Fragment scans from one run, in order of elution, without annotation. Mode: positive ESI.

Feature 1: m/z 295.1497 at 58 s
#M/Z, relative abundance
70.0226, 267
84.0050, 164
84.0418, 184
86.0570, 292
91.0162, 120
110.0369, 278
112.0519, 206
115.0526, 124
116.0363, 99
119.0152, 172
120.0478, 910
129.0711, 377
130.0578, 89
136.0452, 1000
137.0475, 101
147.0848, 85
156.0493, 124
158.0641, 154
165.0270, 101
166.0618, 86
175.0933, 456
181.0718, 195
189.0493, 142
190.0733, 99
209.0703, 148
227.0943, 81
240.1240, 90
268.1239, 119

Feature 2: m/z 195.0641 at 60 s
#M/Z, relative abundance
70.0223, 49
83.0206, 83
84.0422, 55
103.0190, 41
109.0057, 58
110.0368, 365
120.0484, 44
123.0104, 160
132.9270, 60
136.0452, 49
138.0358, 1000
139.0376, 42
150.9396, 82
154.0442, 43
195.0643, 275

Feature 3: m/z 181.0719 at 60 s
#M/Z, relative abundance
80.0080, 44
84.0408, 40
98.9391, 65
107.0254, 59
108.0331, 89
109.0403, 57
121.0433, 899
122.0263, 62
122.0502, 263
123.0558, 51
124.0179, 41
125.0380, 57
133.0451, 1000
134.0287, 46
134.0487, 78
135.0612, 203
145.0468, 74
163.0597, 67

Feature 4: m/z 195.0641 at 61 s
#M/Z, relative abundance
70.0227, 72
83.0209, 75
103.0183, 51
109.0040, 44
110.0362, 241
120.0469, 61
123.0102, 125
124.0800, 52
132.9273, 77
138.0357, 1000
150.9406, 64
154.0445, 68
195.0638, 243

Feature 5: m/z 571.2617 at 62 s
#M/Z, relative abundance
70.0226, 104
86.0574, 41
110.0362, 41
112.0532, 51
115.0523, 41
127.0544, 249
129.0708, 123
155.0533, 251
156.0530, 47
158.0653, 69
163.0123, 60
167.0555, 82
171.0504, 50
175.0932, 106
212.1185, 46
215.0925, 55
226.0983, 46
244.1111, 52
247.0935, 86
255.1278, 263
256.1286, 42
268.1157, 53
312.1530, 218
313.1549, 42
325.1389, 41
417.1725, 77
569.3047, 70
571.2639, 1000

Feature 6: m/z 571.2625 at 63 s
#M/Z, relative abundance
70.0228, 97
84.0412, 34
127.0546, 248
129.0713, 80
140.0516, 34
155.0534, 263
156.0543, 35
158.0649, 53
163.0119, 57
167.0554, 79
171.0499, 44
175.0941, 86
189.0623, 38
212.1180, 51
215.0913, 60
243.0612, 46
244.1108, 45
247.0928, 92
255.1279, 271
256.1292, 40
268.1147, 36
294.1434, 40
312.1533, 230
313.1553, 45
417.1727, 68
514.2280, 34
569.3012, 67
571.2639, 1000

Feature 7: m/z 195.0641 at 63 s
#M/Z, relative abundance
70.0221, 62
83.0202, 72
109.0051, 55
110.0364, 282
120.0474, 54
123.0102, 143
132.9273, 64
136.0451, 46
138.0358, 1000
150.9405, 61
154.0454, 72
195.0648, 243

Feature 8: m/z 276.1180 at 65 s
#M/Z, relative abundance
70.0226, 80
84.0049, 134
84.0413, 127
86.0573, 82
91.0163, 50
98.9393, 92
103.0190, 73
110.0362, 143
112.0521, 44
118.0321, 152
120.0476, 1000
121.0515, 68
129.0706, 99
130.0337, 114
132.0508, 107
136.0454, 69
144.0514, 198
146.0306, 675
147.0344, 71
158.0655, 44
159.0636, 151
170.0339, 95
175.0923, 51
186.0663, 148
188.0467, 853
189.0499, 106
205.0760, 47
231.0930, 106

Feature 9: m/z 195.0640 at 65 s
#M/Z, relative abundance
70.0229, 57
83.0207, 87
84.0412, 61
103.0180, 70
109.0058, 51
110.0369, 253
120.0477, 77
123.0100, 158
132.9258, 80
138.0359, 1000
150.9401, 73
154.0463, 81
195.0644, 257

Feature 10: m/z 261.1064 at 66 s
#M/Z, relative abundance
70.0229, 225
84.0413, 183
86.0569, 86
91.0165, 283
98.0228, 131
98.9386, 289
103.0182, 169
107.0137, 1000
108.0172, 81
110.0366, 194
113.0361, 135
116.9524, 84
118.0317, 74
119.0159, 149
120.0475, 765
130.0336, 82
136.0446, 850
144.0502, 81
146.0310, 156
147.0154, 75
154.0453, 445
155.0531, 261
170.0380, 81
175.0610, 84
188.0466, 138
188.0835, 79
197.1041, 90
261.1063, 85

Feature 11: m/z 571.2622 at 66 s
#M/Z, relative abundance
70.0224, 75
112.0522, 36
115.0526, 36
127.0546, 199
129.0709, 56
140.0509, 48
155.0534, 184
156.0531, 27
158.0650, 61
163.0116, 28
167.0552, 85
171.0507, 28
175.0930, 71
212.1192, 30
215.0930, 58
243.0610, 40
244.1095, 34
247.0934, 57
255.1277, 252
256.1299, 36
268.1126, 31
286.1249, 31
294.1438, 31
312.1532, 218
313.1567, 42
417.1730, 59
569.3018, 44
571.2639, 1000

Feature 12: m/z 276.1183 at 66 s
#M/Z, relative abundance
70.0226, 64
84.0053, 93
84.0412, 117
91.0156, 61
98.9387, 81
103.0188, 47
110.0368, 100
118.0316, 128
120.0476, 988
121.0507, 90
129.0702, 76
130.0334, 92
132.0489, 97
136.0460, 56
142.0351, 61
144.0514, 208
146.0308, 734
147.0344, 84
158.0642, 41
159.0639, 194
170.0333, 104
186.0659, 125
188.0463, 1000
189.0502, 100
231.0941, 134

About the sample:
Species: Paenibacillus
Instrument: impact HD
Preparation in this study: Culture extracts by C18 SPE eluted with methanol; UltiMate 3000 UPLC, Kinetex C18 column (50x2.1 mm), Bruker maXis Impact Q-TOF, ESI positive mode.
This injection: medium: Nutrient Broth; material: bacterial culture extract; treatment: coffee extract; time: 96 h
Title: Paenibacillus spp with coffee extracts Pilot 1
